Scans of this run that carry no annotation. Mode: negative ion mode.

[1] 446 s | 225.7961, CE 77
high (50-100%): [125.900]
mid (10-50%): [225.797 / 127.898 / 123.902]
low (0-10%): [93.959]

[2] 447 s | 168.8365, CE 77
high (50-100%): [168.836]

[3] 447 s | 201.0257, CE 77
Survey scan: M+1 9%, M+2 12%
high (50-100%): [59.014]
low (0-10%): [201.027 / 157.036 / 61.989]

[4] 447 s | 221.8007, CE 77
high (50-100%): [123.902]
mid (10-50%): [221.800]

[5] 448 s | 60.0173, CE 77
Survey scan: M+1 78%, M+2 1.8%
high (50-100%): [60.017]

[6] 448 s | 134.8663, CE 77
high (50-100%): [134.866]
low (0-10%): [99.926]

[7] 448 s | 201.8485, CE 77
high (50-100%): [61.988 / 59.014]
mid (10-50%): [164.837 / 60.017]
low (0-10%): [166.833]

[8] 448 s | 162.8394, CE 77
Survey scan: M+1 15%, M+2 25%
high (50-100%): [162.840]
low (0-10%): [48.451]

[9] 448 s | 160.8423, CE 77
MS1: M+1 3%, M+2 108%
high (50-100%): [160.842]
low (0-10%): [115.647 / 65.621 / 58.083 / 53.152 / 50.625]

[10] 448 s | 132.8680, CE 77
high (50-100%): [132.868]
low (0-10%): [132.901]

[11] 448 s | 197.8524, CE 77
high (50-100%): [162.839]
mid (10-50%): [160.842 / 61.988]

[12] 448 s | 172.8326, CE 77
high (50-100%): [172.831]
low (0-10%): [154.948]

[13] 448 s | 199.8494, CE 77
high (50-100%): [164.836 / 162.839]
mid (10-50%): [61.988]

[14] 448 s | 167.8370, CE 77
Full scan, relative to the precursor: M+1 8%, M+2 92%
high (50-100%): [132.868]
mid (10-50%): [167.836]
low (0-10%): [149.377 / 102.729 / 75.063 / 67.843 / 46.882]

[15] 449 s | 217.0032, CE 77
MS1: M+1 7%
high (50-100%): [59.014]
mid (10-50%): [174.993]
low (0-10%): [217.004]

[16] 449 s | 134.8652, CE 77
high (50-100%): [134.866]
low (0-10%): [99.926]

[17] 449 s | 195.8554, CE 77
high (50-100%): [160.842]
low (0-10%): [61.989]

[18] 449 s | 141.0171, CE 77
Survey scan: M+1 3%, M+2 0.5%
high (50-100%): [59.014]

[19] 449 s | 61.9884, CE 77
high (50-100%): [61.988]
low (0-10%): [45.994]

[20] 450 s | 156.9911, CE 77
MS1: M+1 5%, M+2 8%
high (50-100%): [59.014]
low (0-10%): [138.980 / 42.938]

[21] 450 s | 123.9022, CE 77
high (50-100%): [123.902]
low (0-10%): [115.399 / 94.029 / 90.895 / 88.752 / 70.649 / 62.454 / 58.473]

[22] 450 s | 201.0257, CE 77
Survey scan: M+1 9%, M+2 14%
high (50-100%): [59.014]
low (0-10%): [201.026 / 157.036]

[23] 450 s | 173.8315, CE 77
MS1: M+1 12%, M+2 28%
high (50-100%): [173.831]
low (0-10%): [139.646 / 139.215 / 132.974 / 109.347 / 88.837 / 87.194 / 66.876 / 51.819]

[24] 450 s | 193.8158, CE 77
high (50-100%): [158.847]
mid (10-50%): [193.816]

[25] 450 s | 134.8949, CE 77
high (50-100%): [134.895]
mid (10-50%): [99.926]

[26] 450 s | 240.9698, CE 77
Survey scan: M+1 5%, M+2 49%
high (50-100%): [59.014]
low (0-10%): [152.916 / 137.191 / 126.786 / 78.649 / 60.875 / 56.352 / 53.744]

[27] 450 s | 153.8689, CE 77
high (50-100%): [153.869]
mid (10-50%): [48.000]
low (0-10%): [62.809 / 49.123 / 44.216]

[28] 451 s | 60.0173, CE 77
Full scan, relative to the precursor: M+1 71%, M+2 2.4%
high (50-100%): [60.017]

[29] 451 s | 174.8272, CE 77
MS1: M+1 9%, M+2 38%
high (50-100%): [174.828]

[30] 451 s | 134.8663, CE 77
high (50-100%): [134.866]
low (0-10%): [99.926]

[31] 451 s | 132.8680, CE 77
high (50-100%): [132.868]
low (0-10%): [132.900 / 132.889 / 132.841]

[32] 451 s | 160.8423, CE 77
high (50-100%): [160.842]
low (0-10%): [100.855]

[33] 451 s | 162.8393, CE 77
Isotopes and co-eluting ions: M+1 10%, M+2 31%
high (50-100%): [162.840]
low (0-10%): [80.964 / 69.948]

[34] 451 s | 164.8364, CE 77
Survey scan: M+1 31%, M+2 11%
high (50-100%): [164.837]
low (0-10%): [93.034 / 50.993]

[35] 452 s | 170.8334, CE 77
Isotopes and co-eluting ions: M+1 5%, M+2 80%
high (50-100%): [170.834]
low (0-10%): [138.084 / 134.954 / 74.004]

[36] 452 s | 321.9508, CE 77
high (50-100%): [285.974 / 186.087 / 72.009]
mid (10-50%): [169.061 / 125.071]

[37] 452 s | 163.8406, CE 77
high (50-100%): [163.841]
low (0-10%): [133.116 / 132.687 / 131.258 / 124.611 / 92.258 / 83.636 / 83.613 / 76.231 / 69.334 / 51.645 / 44.479]

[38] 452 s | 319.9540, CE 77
high (50-100%): [283.978 / 186.087 / 72.009]
mid (10-50%): [290.940 / 249.782 / 169.061]

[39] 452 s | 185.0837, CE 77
high (50-100%): [185.085 / 168.057 / 141.068 / 124.067 / 82.030 / 61.988]
mid (10-50%): [85.041 / 72.009 / 41.999]

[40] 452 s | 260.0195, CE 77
high (50-100%): [223.840 / 221.843 / 186.087]
mid (10-50%): [169.060 / 72.009]
low (0-10%): [203.833 / 125.071]

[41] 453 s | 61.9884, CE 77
high (50-100%): [61.988]
low (0-10%): [45.994]

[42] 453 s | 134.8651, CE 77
high (50-100%): [134.866]
low (0-10%): [99.926]

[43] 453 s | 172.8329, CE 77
high (50-100%): [172.831]
low (0-10%): [154.947]

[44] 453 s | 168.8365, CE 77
high (50-100%): [168.837]
low (0-10%): [125.070]

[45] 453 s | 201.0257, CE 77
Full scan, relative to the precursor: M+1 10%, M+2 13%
high (50-100%): [59.014]
low (0-10%): [201.026 / 157.036]

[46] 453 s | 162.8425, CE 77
high (50-100%): [162.840]

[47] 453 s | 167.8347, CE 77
high (50-100%): [167.835 / 132.868]
low (0-10%): [154.078 / 42.992]

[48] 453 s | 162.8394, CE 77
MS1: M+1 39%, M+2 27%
high (50-100%): [136.210]

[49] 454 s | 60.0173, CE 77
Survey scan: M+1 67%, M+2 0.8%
high (50-100%): [60.017]

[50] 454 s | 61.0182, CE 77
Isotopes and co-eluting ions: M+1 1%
high (50-100%): [61.018]

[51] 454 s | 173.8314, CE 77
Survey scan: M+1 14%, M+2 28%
high (50-100%): [173.832]
low (0-10%): [155.948 / 138.860 / 136.863]

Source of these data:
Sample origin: Escherichia coli
Acquired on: Thermo Orbitrap Exploris 240
Preparation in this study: Cells quenched, chloroform/methanol/water extraction with freeze-thaw, methanol precipitation, HILIC (Z-HILIC) Vanquish UHPLC on Orbitrap Exploris 240, positive and negative ESI, data-dependent MS/MS.
Dose: 4x MIC
Time: 4 h
Material: bacterial cell pellet
Strain: clinical isolate
Data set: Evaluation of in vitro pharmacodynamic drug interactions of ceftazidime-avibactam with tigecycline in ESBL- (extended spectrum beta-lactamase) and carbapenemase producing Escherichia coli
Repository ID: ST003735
